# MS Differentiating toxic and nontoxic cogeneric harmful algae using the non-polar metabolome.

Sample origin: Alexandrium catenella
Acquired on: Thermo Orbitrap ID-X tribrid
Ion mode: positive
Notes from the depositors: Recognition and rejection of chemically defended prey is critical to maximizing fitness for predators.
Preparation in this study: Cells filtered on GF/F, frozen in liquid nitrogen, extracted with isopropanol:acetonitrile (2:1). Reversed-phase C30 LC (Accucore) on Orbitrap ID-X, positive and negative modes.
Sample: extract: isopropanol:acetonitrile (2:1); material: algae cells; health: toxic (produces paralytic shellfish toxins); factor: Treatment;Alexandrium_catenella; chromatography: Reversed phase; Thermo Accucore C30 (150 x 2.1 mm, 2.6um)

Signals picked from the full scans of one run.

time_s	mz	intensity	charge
443	800.677	7.3e5	1
443	458.420	5.0e5	-
443	550.417	4.2e5	-
443	872.771	3.1e6	1
443	793.632	2.5e6	1
443	913.747	2.2e6	-
443	816.708	1.8e6	1
443	934.807	1.2e6	-
443	978.870	1.0e6	1
443	936.823	9.8e5	-
443	887.732	9.3e5	-
443	750.661	8.8e5	-
443	992.885	8.6e5	1
443	952.854	7.2e5	1
443	1543.112	6.5e5	1
443	1136.864	5.9e5	1
443	770.666	5.4e5	-
443	782.645	5.1e5	-
443	1430.045	5.0e5	-
443	1094.817	4.6e5	-
443	1151.884	4.6e5	-
443	436.342	4.1e5	-
444	1071.742	6.9e5	-
444	1186.901	6.2e5	1
444	898.786	4.8e5	1
444	1150.880	3.8e5	-
444	844.739	3.8e5	-
444	992.770	4.0e6	1
444	1644.124	8.6e5	1
444	846.666	6.1e5	-
445	842.715	3.3e6	1
445	978.755	2.2e6	1
445	924.802	1.7e6	-
445	1768.366	6.1e5	1
445	868.739	5.8e5	1
445	1160.886	4.9e5	1
445	1661.364	4.3e5	1
445	1062.849	4.0e5	-
445	982.805	3.7e5	-
445	910.786	3.1e6	1
445	919.758	2.9e6	-
445	1505.015	2.2e6	1
445	931.752	5.0e5	-
445	1711.378	4.3e5	-
445	1794.378	3.6e5	-
446	946.785	1.7e6	1
446	1819.386	1.3e6	1
446	1468.061	3.9e5	1
446	1763.410	2.8e6	1
446	938.782	2.4e6	-
446	1307.016	2.2e6	1
446	1217.387	1.2e6	1
446	956.791	1.2e6	1
446	595.472	8.6e5	1
446	712.645	8.3e5	-
446	888.766	7.7e5	-
446	1001.780	6.5e5	1
446	1784.107	5.2e5	-
446	926.809	4.4e5	-
447	1787.411	4.0e6	1
447	1001.836	3.2e6	1
447	996.801	3.1e6	1
447	988.824	2.1e6	-
447	173.448	1.7e6	-
447	1761.396	1.6e6	1
447	983.789	1.3e6	-
447	982.786	1.2e6	-
447	981.765	1.0e6	1
447	1378.383	7.6e5	1
447	1051.852	7.2e5	-
447	897.774	6.1e5	-
447	1816.367	5.8e5	-
447	1793.370	5.5e5	-
447	932.588	3.6e5	-
448	892.796	3.6e6	1
448	852.708	2.9e6	1
448	826.692	2.8e6	1
448	1785.397	1.9e6	1
448	866.781	1.3e6	1
448	1868.399	1.0e6	1
448	1842.383	9.7e5	1
448	1890.463	8.9e5	-
448	1393.121	5.9e5	1
449	902.723	3.3e6	1
449	893.663	2.3e6	1
449	1036.833	1.5e6	1
449	1737.397	1.4e6	1
449	173.449	1.3e6	-
449	1712.385	8.9e5	1
449	961.668	8.0e5	-
449	1050.848	6.3e5	-
449	1571.994	5.8e5	-
449	898.786	4.1e6	1
449	1544.093	3.5e6	1
449	1068.801	3.4e6	1
449	828.699	7.2e5	-
449	870.755	7.1e5	1
449	1686.369	6.2e5	1
449	1034.839	6.1e5	-
449	1170.907	5.3e5	-
449	372.319	5.3e5	-
449	822.755	5.2e5	1
449	1410.943	3.8e5	-
450	764.677	2.4e6	-
450	842.724	2.0e6	1
450	1018.786	1.7e6	1
450	1430.046	1.2e6	1
450	815.547	1.1e6	1
450	1743.356	6.7e5	-
450	1430.999	6.5e5	-
450	983.810	4.9e5	-
450	750.661	3.9e5	-
450	738.661	3.3e6	1
450	819.648	2.5e6	1
450	776.677	2.2e6	1
450	1062.849	1.8e6	1
450	1076.864	1.3e6	1
450	1435.096	1.2e6	1
450	808.739	7.8e5	1
450	846.755	7.5e5	-
450	950.802	6.1e5	1
450	1020.880	5.5e5	-
450	1577.158	4.6e5	-
450	764.574	3.9e5	-
451	997.726	1.2e6	-
451	971.710	6.0e5	-
451	1035.842	5.9e5	-
451	717.561	5.0e5	-
451	458.420	4.6e5	-
451	478.389	3.7e6	-
451	836.750	1.7e6	1
451	734.587	1.6e6	-
451	765.680	1.0e6	1
451	884.734	6.9e5	1
451	1407.138	6.6e5	1
452	976.833	4.0e6	1
452	950.817	3.5e6	1
452	897.694	3.2e6	1
452	936.766	2.9e6	1
452	871.679	2.8e6	1
452	920.770	1.8e6	1
452	938.809	1.4e6	-
452	923.854	1.1e6	1
452	937.870	8.2e5	1
452	910.750	6.2e5	-
452	963.684	4.2e5	-
452	947.710	4.1e6	1
452	921.694	3.6e6	1
452	960.859	2.6e6	1
452	954.754	1.1e6	-
452	969.764	1.0e6	-
452	1842.463	8.9e5	1
452	895.737	8.2e5	1
452	1818.461	6.6e5	-
452	1006.844	5.8e5	-
452	1003.842	4.3e5	-
453	878.724	3.1e6	1
453	970.786	3.0e6	-
453	974.875	1.4e6	1
453	935.847	1.3e6	1
453	934.844	1.2e6	-
453	279.159	7.1e5	-
453	819.725	6.9e5	1
453	1868.478	6.4e5	-
453	338.342	4.9e5	-
453	919.816	4.8e5	-
453	927.765	4.4e5	-
453	869.721	3.9e5	-
454	795.648	3.5e6	1
454	818.722	2.3e6	1
454	1444.062	1.8e6	1
454	1452.403	1.7e6	1
454	896.791	1.2e6	1
454	1291.406	8.4e5	1
454	948.859	6.7e5	-
454	1470.077	6.3e5	1
454	930.756	5.8e5	-
454	1045.806	5.2e5	-
454	918.812	4.3e5	-
454	972.802	4.0e5	-
454	939.812	3.6e5	-
454	980.770	2.0e6	1
454	1451.402	1.1e6	-
454	955.758	1.1e6	-
454	838.750	1.0e6	1
454	846.754	9.1e5	1
454	1770.384	6.1e5	-
454	1538.184	5.8e5	-
454	1290.405	5.4e5	-
455	1766.431	3.0e6	-
455	818.724	2.8e6	1
455	1739.413	2.1e6	1
455	1713.397	1.4e6	1
455	1563.350	7.9e5	1
455	1744.368	4.4e5	1
455	545.457	4.4e5	-
455	819.648	2.8e6	1
455	1587.350	1.2e6	1
455	1695.356	1.1e6	-
455	495.441	9.1e5	-
